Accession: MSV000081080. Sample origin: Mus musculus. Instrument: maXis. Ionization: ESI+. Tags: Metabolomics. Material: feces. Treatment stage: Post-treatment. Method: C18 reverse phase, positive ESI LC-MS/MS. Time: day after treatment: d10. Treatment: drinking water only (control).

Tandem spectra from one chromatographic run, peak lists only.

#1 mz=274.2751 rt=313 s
84.9650 19
88.0788 17
91.0580 26
99.9877 27
105.0702 15
117.0734 29
176.1047 16
178.0803 30
191.0844 31
192.1180 17
198.8889 17
203.0879 22
205.1022 31
211.9827 22
212.9186 17
217.1020 29
218.1095 56
230.9376 33
237.9606 15
256.2634 26
261.9371 16
274.2712 100

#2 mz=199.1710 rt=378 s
79.9864 17
96.9385 13
98.1085 12
108.0581 14
127.0216 12
134.0459 14
139.9539 21
142.0755 15
145.0120 12
148.9720 13
152.0572 12
156.9641 81
158.0798 15
158.9684 14
174.9741 100
176.9703 24
178.9203 12
181.0538 13
192.9756 14
193.0340 14
194.9917 12
195.0750 12

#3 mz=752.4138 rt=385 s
86.0989 52
129.1054 100
130.1088 31
159.0955 33
161.0966 38
189.0867 34
201.1245 99
213.0728 36
226.0809 32
226.1212 30
229.1183 46
231.0789 88
244.0932 50
248.1051 41
284.1602 33
286.1393 40
298.1060 34
315.1329 31
341.1257 45
376.2619 30
456.1546 45
474.1636 64

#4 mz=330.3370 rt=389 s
60.0188 10
88.0359 8
107.0972 12
115.9633 9
123.9927 10
135.1251 10
153.0564 10
175.1536 9
194.9083 10
212.9186 11
237.8808 8
243.9625 8
249.9040 11
254.8940 8
258.1386 8
260.9084 10
274.2169 9
299.9049 21
300.8996 10
312.3269 26
313.3227 9
330.3361 100

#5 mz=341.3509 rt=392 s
99.1183 9
124.9931 9
128.1285 8
141.0702 9
153.0688 10
165.1352 11
185.0424 12
186.0552 10
209.0867 8
220.9852 10
223.1181 8
240.9847 17
244.9230 8
250.9066 10
262.8711 8
264.8053 10
270.9336 12
288.8895 10
296.2970 100
297.2950 36
339.2312 8
341.3530 10

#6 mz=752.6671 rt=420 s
86.1004 44
129.1047 66
143.0833 30
159.0933 42
187.1459 38
199.0719 42
199.1819 51
200.1036 40
201.1258 75
213.0689 39
228.1757 31
229.1186 57
230.1488 31
231.0807 100
244.0945 71
284.1615 71
286.1388 31
298.1091 41
312.1553 35
456.1567 42
474.1688 56
475.1689 32

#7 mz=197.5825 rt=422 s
84.9632 11
102.1102 10
105.0152 8
115.0127 9
115.0575 9
123.0405 13
131.0432 11
138.9573 17
139.9540 11
144.0992 12
144.9990 9
147.0346 10
149.0254 10
156.9608 13
156.9674 10
157.9667 24
160.9899 8
161.1110 9
163.0063 19
163.9520 9
174.9730 100
193.9825 12

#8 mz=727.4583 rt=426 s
122.9479 6
249.1096 6
261.1559 6
339.2238 8
371.0099 6
382.1352 6
418.8537 7
422.8708 7
460.7957 7
478.9713 6
486.8170 7
503.8816 6
517.2854 6
520.8044 7
524.8955 7
539.7328 6
577.9576 7
622.0089 8
642.4016 7
644.0131 6
704.7148 6
727.4596 100

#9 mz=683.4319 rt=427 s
214.1201 3
229.1295 3
310.8733 4
337.2204 3
344.8452 3
354.8285 4
357.2254 4
398.8614 3
407.2676 3
421.2331 3
434.9376 3
456.8059 3
458.8306 3
498.8517 3
544.7183 3
557.7635 4
572.6459 3
579.7752 4
667.6566 3
678.6793 3
680.8765 3
683.4349 100

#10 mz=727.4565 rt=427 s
135.0073 8
136.0627 9
217.0957 9
295.8850 9
301.1416 8
329.1612 9
375.1992 8
378.9859 9
386.8753 10
428.8521 10
460.3307 9
487.7825 8
506.9743 8
509.7713 8
516.8605 9
527.7780 9
546.7803 9
553.7332 9
566.3789 8
611.4536 9
648.1938 8
727.4606 100

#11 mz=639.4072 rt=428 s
158.9758 5
180.0521 4
255.8661 4
339.2092 4
342.9025 4
352.0221 4
357.2359 7
358.2308 5
366.3416 6
389.8527 5
399.3737 4
412.8015 4
426.8660 4
459.8148 4
460.8384 4
503.8058 5
528.3398 4
533.7777 4
534.8576 4
536.7765 4
637.7192 4
639.4089 100

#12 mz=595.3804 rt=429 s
171.0812 5
173.1258 5
181.0617 6
217.0839 5
239.9426 6
286.1470 8
299.9406 5
309.8995 6
317.2083 6
320.2772 6
332.3933 5
341.1781 6
398.8475 6
408.8445 5
411.0180 5
439.1349 5
446.1769 5
446.2580 6
462.0254 6
499.7932 6
500.8204 6
595.3788 100

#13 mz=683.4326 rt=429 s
81.0817 13
102.0679 12
308.9169 12
330.8945 11
369.9116 11
375.2425 12
397.8832 15
402.8692 12
426.8289 15
433.2393 12
444.9487 13
467.8636 12
473.8164 13
502.3029 13
506.9428 11
511.7838 12
514.0575 15
519.7886 12
622.0480 11
631.8089 11
638.4019 12
683.4343 100

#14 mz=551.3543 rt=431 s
111.0458 6
158.9607 6
243.1198 7
271.3112 6
277.2207 6
283.0935 6
291.9156 6
301.1419 6
306.1384 6
329.3630 6
333.1367 6
345.2386 10
346.2494 6
347.2636 6
357.2741 7
401.4901 6
414.1797 7
424.8229 6
435.1862 7
475.5055 6
506.8354 6
551.3541 100

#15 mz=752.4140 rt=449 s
86.0993 46
101.0751 30
129.1047 56
159.0932 41
187.1442 62
200.1039 49
201.1252 99
202.1260 34
227.0650 24
229.1180 32
231.0797 100
232.0816 33
248.1066 48
284.1623 31
298.1012 41
312.1587 32
315.1310 36
330.1709 27
385.2099 30
456.1564 24
474.1610 37
570.2306 27

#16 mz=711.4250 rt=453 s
77.8952 7
136.0673 6
179.1463 9
220.9941 7
315.0195 8
315.1572 6
343.2363 14
352.8205 7
414.7871 7
423.0426 8
428.8398 7
430.8512 8
474.7691 6
480.9312 7
495.7928 9
514.8694 7
564.2615 8
609.8129 8
695.6777 7
708.4823 11
709.4672 7
711.4257 100

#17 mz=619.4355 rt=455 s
125.9947 9
186.9646 8
269.9387 10
289.9459 10
290.9270 8
291.9402 8
331.9531 12
351.9553 16
353.9558 11
373.9651 10
393.9714 16
413.9732 17
415.9727 22
455.9873 27
475.9922 24
477.9893 45
478.9874 9
495.9958 11
540.0052 100
541.0055 12
558.0131 27
619.4369 18

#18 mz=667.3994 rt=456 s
199.0964 14
233.9847 12
243.1280 13
333.3910 15
360.8453 14
371.2321 12
375.8310 14
393.8273 12
426.8414 15
448.1290 13
474.8211 12
478.9844 13
485.7825 13
500.3492 14
514.9235 12
577.0740 12
578.2589 14
585.4229 13
609.0621 12
622.0244 32
623.0246 13
667.4012 100

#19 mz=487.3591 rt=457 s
106.0895 9
135.0074 10
135.1160 9
140.0686 9
187.1251 9
195.0305 10
196.0257 8
222.9137 11
252.1057 8
257.1079 8
269.1807 10
269.9216 10
302.8917 9
309.9102 9
317.1614 11
319.1187 11
320.9146 8
353.2128 10
373.2381 15
389.8411 9
467.1247 12
487.3594 100

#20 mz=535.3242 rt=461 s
129.0957 9
141.0538 13
155.0353 16
155.0576 10
185.0938 9
211.0980 10
227.0909 9
239.9767 9
265.0966 10
276.9198 10
299.9029 9
304.1905 9
312.9730 9
321.1140 9
340.8700 9
400.8458 9
420.7765 10
512.4861 10
514.0801 9
524.5588 10
532.3817 20
535.3257 100

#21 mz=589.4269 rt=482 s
224.9153 7
233.1887 7
240.9186 7
277.0158 7
293.0265 6
295.1811 7
296.8947 6
303.2066 7
309.2212 9
311.2505 6
316.1921 8
351.2391 6
371.2144 7
393.9773 9
403.1649 8
417.0535 8
455.9186 6
501.2169 8
523.2711 9
530.2565 6
559.0510 6
589.4285 100

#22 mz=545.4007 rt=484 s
121.0639 12
158.9626 10
169.0901 8
203.1845 7
212.9245 9
251.9951 8
301.1849 9
312.8920 9
315.1889 7
319.1932 9
343.8898 13
351.1977 8
353.0483 8
363.8310 8
371.1555 7
377.8648 8
412.8015 9
431.3258 7
479.8376 9
498.7896 9
532.9514 9
545.4014 100

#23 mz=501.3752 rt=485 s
117.0685 6
158.9663 11
161.0605 8
164.9309 6
179.0026 6
181.0752 8
188.0917 8
208.0933 7
226.9512 10
267.1980 6
279.0410 6
298.2629 7
300.8779 11
300.9020 7
316.8463 7
327.2344 9
397.7346 7
416.9843 7
445.8891 6
459.1714 7
472.8003 6
501.3753 100

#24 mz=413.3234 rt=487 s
82.9469 7
96.0519 6
117.9693 6
131.0796 8
140.9876 7
145.0840 6
162.0662 6
195.8782 6
217.0811 6
219.0568 7
222.9163 5
231.0988 6
240.9160 6
240.9816 6
245.8978 5
299.1941 5
313.1699 6
325.1629 6
327.2238 11
361.2080 5
411.3126 7
413.3230 100

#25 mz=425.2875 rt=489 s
96.9209 9
105.0785 10
109.1105 12
154.8845 12
162.0689 9
162.9990 11
175.0013 9
184.9831 10
201.0312 9
201.0986 11
222.9103 12
224.9274 9
240.9140 9
301.8756 9
324.3232 12
343.2822 12
354.8327 10
389.2647 9
391.2007 10
403.8921 11
423.7549 11
425.2893 100

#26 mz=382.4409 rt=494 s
111.0354 4
121.1033 4
135.9607 4
141.0207 3
171.0787 4
189.1319 4
194.0767 4
199.1442 4
212.2412 4
213.2398 5
214.2565 23
215.2610 4
216.9728 3
246.0287 5
255.1259 4
286.2197 4
290.0226 4
313.2227 3
332.2196 3
363.3231 4
377.2121 4
382.4407 100

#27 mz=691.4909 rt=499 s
99.8668 9
177.0161 12
226.9441 10
240.9415 9
244.9354 10
283.0803 13
304.9780 10
329.0506 9
353.0259 9
377.2700 8
389.1898 10
391.2593 8
392.3060 10
413.2945 12
440.7822 11
557.1816 9
557.2849 9
608.4343 13
622.0038 11
657.3363 9
677.0900 9
691.4930 100

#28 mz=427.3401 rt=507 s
147.0397 8
158.9634 8
162.9964 7
164.9285 10
191.1853 8
196.1065 8
216.9231 7
231.1019 7
253.1390 8
256.0731 7
282.1781 7
291.1613 7
299.1564 7
323.0908 7
324.3168 8
333.0827 9
351.2094 7
379.2730 7
381.3005 7
387.0438 8
405.2433 7
427.3390 100

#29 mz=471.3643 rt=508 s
121.0618 10
137.9172 11
142.9394 11
144.9476 10
173.0580 10
174.9355 11
201.1299 14
206.8994 11
240.9191 11
247.1245 10
255.0606 10
257.1271 10
269.0895 10
299.1599 12
321.2460 12
329.1904 11
333.0969 11
365.1254 12
411.1515 11
411.2926 9
455.1508 12
471.3658 100

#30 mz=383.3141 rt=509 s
116.0213 20
123.1200 18
129.0506 19
135.1165 19
142.1207 17
161.0783 19
163.1471 16
181.9085 17
184.1728 18
191.0287 18
191.1798 16
214.2543 22
215.1816 19
227.9157 17
279.2173 17
283.8003 19
313.2039 60
331.2133 18
338.3432 32
339.3443 16
365.3078 16
383.3103 100

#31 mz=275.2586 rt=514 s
91.0569 31
105.0717 46
115.0560 22
117.0722 53
129.0733 27
141.0749 14
152.0644 11
154.0787 12
155.0873 32
178.0802 20
179.0875 26
189.0721 18
191.0875 100
192.0938 21
193.1024 17
202.0789 11
203.0860 29
204.0941 51
205.1015 39
218.1103 76
231.1176 25
233.1329 42

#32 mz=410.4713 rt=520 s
51.9419 4
84.0495 4
121.1121 4
145.1079 5
152.1133 4
160.9899 5
166.0946 5
217.0898 5
242.2851 18
251.1406 5
256.2638 4
257.1461 4
276.8900 4
283.8802 4
313.2085 4
315.1913 4
327.2236 8
345.1813 7
345.3105 4
361.3195 5
371.0291 4
410.4715 100

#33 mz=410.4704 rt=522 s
109.1041 3
148.9769 3
156.0866 3
169.9884 3
172.0108 3
179.0780 4
186.2206 3
214.2553 13
221.1124 3
242.2845 15
270.3071 4
284.7854 3
284.9901 3
287.1655 3
289.8431 3
299.1666 3
302.8459 3
304.9502 5
327.2221 5
328.2206 4
379.2650 3
410.4707 100

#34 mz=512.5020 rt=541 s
50.0806 6
88.0777 10
97.8566 12
102.0948 9
228.2335 7
229.1897 7
229.2385 6
244.0991 6
255.0527 6
256.2635 100
257.2652 18
257.3214 7
258.2662 9
274.2759 13
275.2780 11
283.2642 79
284.2714 30
285.2678 10
297.2064 6
373.1585 6
443.3526 6
512.5021 82

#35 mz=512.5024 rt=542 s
87.1187 6
88.0770 5
90.9810 5
103.1009 5
146.9697 4
151.0366 4
178.9441 4
182.0877 4
184.8899 6
228.2302 4
256.2638 76
257.2669 14
258.9983 5
274.2746 12
275.2780 5
283.2639 100
284.2657 11
284.3065 8
285.2673 7
311.2969 7
312.3120 4
512.5021 41

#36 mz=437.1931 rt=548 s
109.0667 17
135.1205 24
153.0614 18
158.9733 30
193.0008 21
227.2886 21
242.1062 16
271.3223 20
286.1053 19
286.2196 19
303.1234 17
305.1377 19
317.1330 23
323.3907 16
336.1772 23
346.1460 20
361.2873 19
372.9999 17
376.4325 22
399.7910 18
433.3181 22
437.1917 100

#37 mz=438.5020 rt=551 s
114.0362 6
135.0027 7
149.0226 5
167.0131 8
173.0971 7
177.0452 5
204.0185 7
214.2558 9
241.0433 5
242.2908 6
255.0655 6
271.3213 6
277.0952 6
285.2216 8
298.3495 6
301.1987 5
303.1257 6
311.1573 6
371.2091 5
398.1273 5
435.7715 5
438.5011 100

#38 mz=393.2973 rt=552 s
53.0523 5
87.9818 5
90.9809 5
149.0250 100
149.0836 6
150.0271 24
167.0310 4
193.1251 5
219.9344 4
222.0977 4
222.9102 4
259.1359 5
281.1703 4
298.1528 4
333.2097 4
333.2421 5
348.2202 4
381.2264 4
391.3137 7
393.3004 20

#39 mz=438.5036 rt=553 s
84.0804 9
107.9671 7
132.9846 8
149.0286 10
185.8967 7
186.9973 7
190.0571 8
200.0091 7
215.2601 12
224.0157 8
244.9852 8
245.0972 7
259.1935 9
270.3160 10
279.1406 8
303.1164 11
359.2459 10
362.1379 8
368.1131 7
377.0962 7
436.3359 10
438.5026 100

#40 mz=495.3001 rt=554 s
117.0685 5
144.0991 5
150.9511 5
184.8908 7
198.1019 6
226.9455 6
231.1350 6
243.8632 5
263.1902 5
288.1533 5
295.0854 5
350.9075 5
356.1854 5
358.1428 7
405.9878 5
421.8372 8
451.3498 6
485.7693 5
492.5756 5
493.2994 6
493.3289 6
495.2992 100

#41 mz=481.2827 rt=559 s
80.9494 9
116.0597 13
121.0990 9
138.0665 11
162.9025 9
175.0347 11
184.8925 9
186.8804 9
200.8675 10
207.0519 10
209.0868 11
217.0255 10
240.9187 10
299.2051 10
300.8779 10
301.2263 13
343.2184 21
345.1407 9
345.1998 10
369.8010 10
385.8126 9
481.2856 100

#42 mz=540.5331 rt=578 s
90.9771 16
102.0940 17
107.0868 14
184.8886 17
234.0179 14
234.9920 13
256.2317 14
256.2626 100
257.2674 17
257.3047 13
274.2882 16
283.2629 40
284.2955 22
284.3423 12
287.9000 15
311.2960 44
312.2992 36
325.2305 13
344.1328 13
369.0974 12
373.2260 17
540.5323 75

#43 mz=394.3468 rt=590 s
134.0983 19
135.1014 3
322.2502 4
323.2584 4
324.2654 1
394.3467 100

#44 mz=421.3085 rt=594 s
114.0935 9
146.9818 12
148.9768 9
154.1306 11
188.0344 10
200.9182 9
231.2226 12
253.1220 14
264.9670 11
283.0602 9
287.0610 10
309.1864 21
309.2349 11
310.1974 9
321.1473 22
364.8972 9
365.2505 26
366.2542 20
375.2463 10
419.2797 17
419.3206 15
421.3094 100

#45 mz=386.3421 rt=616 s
80.9511 5
107.9712 6
109.1020 7
124.9375 6
135.1252 7
147.1144 6
155.0848 6
161.0984 5
172.1307 5
184.8915 6
193.0138 5
220.8700 5
226.2259 6
258.1832 6
259.1903 6
269.2687 6
300.3609 7
325.3492 5
343.2450 5
350.8181 6
372.6544 6
386.3420 100

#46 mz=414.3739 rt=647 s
90.9811 13
159.9953 7
183.0308 7
198.9985 7
211.0636 7
217.0755 7
237.1612 7
248.1037 8
250.0301 8
253.8956 7
278.1918 7
281.1407 7
299.1219 8
301.1472 8
311.1857 8
313.1948 7
327.2267 10
328.2124 10
348.1798 8
388.1946 7
411.4807 9
414.3730 100

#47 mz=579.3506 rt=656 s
90.9810 19
107.9650 17
152.1527 13
182.0958 20
196.0200 13
216.9317 14
234.9892 16
246.0754 17
274.8889 14
294.9419 17
303.0957 14
327.2227 21
345.2329 13
365.1326 15
373.2352 25
388.0884 14
392.3925 15
395.2289 14
411.1632 15
445.0494 14
492.2711 14
579.3512 100

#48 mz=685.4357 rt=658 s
133.0856 16
174.9355 14
190.9034 14
205.0079 14
208.8685 19
221.0031 22
223.0974 17
235.1570 16
284.8090 18
294.9421 15
299.2217 14
327.2248 14
343.2220 16
354.9898 17
430.1543 14
460.2841 15
516.3367 17
535.1292 15
564.3798 15
569.4113 17
683.4372 14
685.4354 100

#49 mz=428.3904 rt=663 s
158.9671 11
187.0435 5
206.1251 6
216.9259 5
225.1360 5
258.1960 6
261.1175 5
266.0328 5
268.0990 5
291.1985 6
298.1154 5
313.1945 6
325.2077 5
327.1483 5
327.2249 7
343.2156 8
359.2649 5
387.2627 6
402.6900 5
421.6863 7
426.8360 8
428.3879 100

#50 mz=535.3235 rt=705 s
87.1244 11
107.9713 13
113.1316 11
162.9982 16
165.0000 12
173.9693 11
193.8442 13
243.1158 11
267.0390 12
267.9722 11
273.0761 14
275.1463 11
280.8206 11
299.0361 12
301.2151 23
308.0898 14
330.1360 11
367.1529 11
397.0929 13
409.1868 15
443.1186 14
535.3220 100

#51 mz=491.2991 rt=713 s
148.9868 15
158.9631 40
180.1138 16
184.8886 16
184.9805 16
189.0529 18
190.8994 15
199.0587 15
221.0122 22
234.0580 15
255.0668 24
257.1369 17
270.1572 16
289.9417 18
307.1068 21
315.2353 17
358.0757 16
375.2037 15
393.4374 14
401.2238 14
489.3106 38
491.2988 100

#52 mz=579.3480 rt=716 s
118.8519 11
127.8632 11
199.1134 10
211.0375 12
218.9304 10
279.0080 11
290.1141 11
307.1692 11
344.2367 14
344.9452 13
371.1633 14
373.2389 15
384.2642 11
386.3088 14
389.2213 11
396.1071 10
397.4178 13
413.1290 12
491.2135 11
493.2335 13
508.2777 11
579.3524 100

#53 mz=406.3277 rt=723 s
142.1584 75
163.0014 100
186.2287 93
191.1494 68
199.0684 73
233.0766 86
241.0340 75
255.0305 73
267.1330 72
269.0633 72
273.1055 70
277.1282 70
286.1389 70
317.2109 83
339.1177 83
339.1763 89
341.2186 69
360.1570 85
361.1777 86
361.3372 72
369.6977 76
404.3192 70

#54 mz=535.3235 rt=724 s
135.0098 8
162.9989 7
180.0150 7
181.0486 8
233.0736 8
235.0241 9
258.1164 7
271.0891 7
283.0003 9
300.0443 10
301.2138 14
315.1292 9
324.9158 8
325.2133 11
331.1917 11
336.8120 9
343.2157 11
353.1682 7
401.1570 8
491.9762 7
533.4385 9
535.3245 100

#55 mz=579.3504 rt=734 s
150.9950 13
169.1831 14
183.0977 14
207.0192 13
245.0566 15
263.9743 17
277.9957 14
278.0587 16
278.2378 18
315.1322 13
327.2321 25
335.0006 16
353.3619 15
355.2553 13
373.2224 21
374.2369 14
412.0463 14
445.1541 14
576.4188 14
577.2741 17
577.4709 13
579.3492 100

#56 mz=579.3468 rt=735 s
106.9554 11
107.9693 26
132.9914 14
133.0902 10
197.0849 13
208.9145 10
230.1329 12
233.0839 14
257.0699 11
279.1011 10
300.9092 12
329.2409 16
339.2206 10
343.2380 12
373.2349 11
426.0454 11
438.7607 10
445.1591 10
531.1594 11
577.2943 11
577.4523 11
579.3491 100

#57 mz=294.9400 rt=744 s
98.9551 12
104.9908 9
114.9595 10
115.9662 35
116.9726 11
117.9620 100
119.9542 12
120.9722 11
133.9772 19
152.0818 10
159.9699 11
171.8754 9
180.0950 9
196.1149 9
205.1247 9
226.2172 10
231.9429 11
247.8313 12
249.9640 18
252.2304 10
254.2815 10
276.1729 12

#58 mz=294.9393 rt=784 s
90.9734 11
97.9529 11
99.0103 16
113.0765 14
115.9650 100
116.9738 22
117.9611 42
119.9562 27
121.9536 12
124.0945 15
133.9797 12
137.9777 13
158.9620 19
159.9724 12
165.1275 11
168.9944 11
176.9737 11
194.0959 11
198.1298 16
216.0915 17
229.9585 22
247.9748 16

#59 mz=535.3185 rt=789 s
90.9809 10
140.0471 10
158.9655 16
160.9164 10
162.9944 19
190.9951 14
255.0551 10
270.0713 9
272.9341 10
285.2143 15
293.1483 13
298.1523 14
301.1360 13
302.1476 10
329.2399 11
347.0558 10
371.0973 12
384.3489 11
409.1829 11
458.3147 12
533.2854 9
535.3229 100

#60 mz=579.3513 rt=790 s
90.9772 10
156.1362 8
209.0292 16
217.0868 9
219.0625 9
246.0067 9
271.0854 8
287.1350 8
293.0262 8
310.1060 9
315.1923 8
327.2258 18
329.9911 8
343.2227 9
373.2253 14
374.2510 12
383.2123 8
405.1508 8
486.3608 8
487.1547 10
493.2285 13
579.3499 100

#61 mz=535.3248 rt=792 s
135.0029 11
158.9640 21
162.8849 11
162.9998 9
203.0658 18
204.0585 13
278.1820 13
299.2014 13
300.9749 9
301.2075 16
322.1555 9
325.2074 14
326.9653 10
343.2271 10
354.9826 10
355.2628 12
361.7944 14
374.2493 10
415.1279 9
443.0437 12
533.5490 11
535.3270 100

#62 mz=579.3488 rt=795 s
169.0542 10
207.0452 8
229.9519 8
233.1311 8
247.0620 8
255.0671 9
297.1791 8
299.2286 9
313.1805 9
327.2289 13
329.2407 8
330.1359 10
331.1263 10
357.1910 8
373.1882 8
373.2343 10
374.2297 15
375.2456 7
494.2609 8
533.3451 8
577.4372 10
579.3505 100

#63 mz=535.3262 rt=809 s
84.8991 8
90.9773 9
137.0082 11
144.0205 9
149.0547 8
161.0178 8
199.0666 10
231.1020 8
233.0159 10
233.0735 9
285.1178 8
301.2093 8
315.1433 11
325.2169 9
327.2185 9
338.7923 9
347.0423 10
373.2237 11
377.1854 8
399.1517 10
430.8186 8
535.3256 100

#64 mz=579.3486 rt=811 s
46.0421 9
140.0803 8
175.9544 9
177.0134 7
179.1064 8
196.0200 9
226.9471 9
232.0758 8
255.0686 7
325.2237 7
375.2338 7
390.1393 7
399.1115 8
410.1118 7
442.1312 9
498.0705 7
509.2166 7
521.3717 8
533.3506 7
577.3590 8
577.3986 9
579.3476 100

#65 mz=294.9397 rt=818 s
82.0747 13
97.0306 10
102.1322 11
115.9661 100
116.9708 22
117.8872 11
117.9612 32
119.9572 17
125.9630 18
133.9762 37
135.9754 12
139.9909 10
147.1240 9
158.9676 27
161.0176 10
167.9649 11
179.0691 9
211.9524 19
228.1436 10
229.9582 11
251.1154 11
265.1450 9

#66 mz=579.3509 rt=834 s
107.0870 10
158.9709 8
165.0305 8
204.9168 10
221.0001 9
224.9034 8
278.8319 9
279.0577 8
279.0976 8
309.0360 9
327.2312 9
329.0509 9
334.9865 9
338.9458 8
343.1273 8
346.9640 8
355.9942 8
373.2272 9
377.1658 9
392.0856 8
443.1589 9
579.3481 100
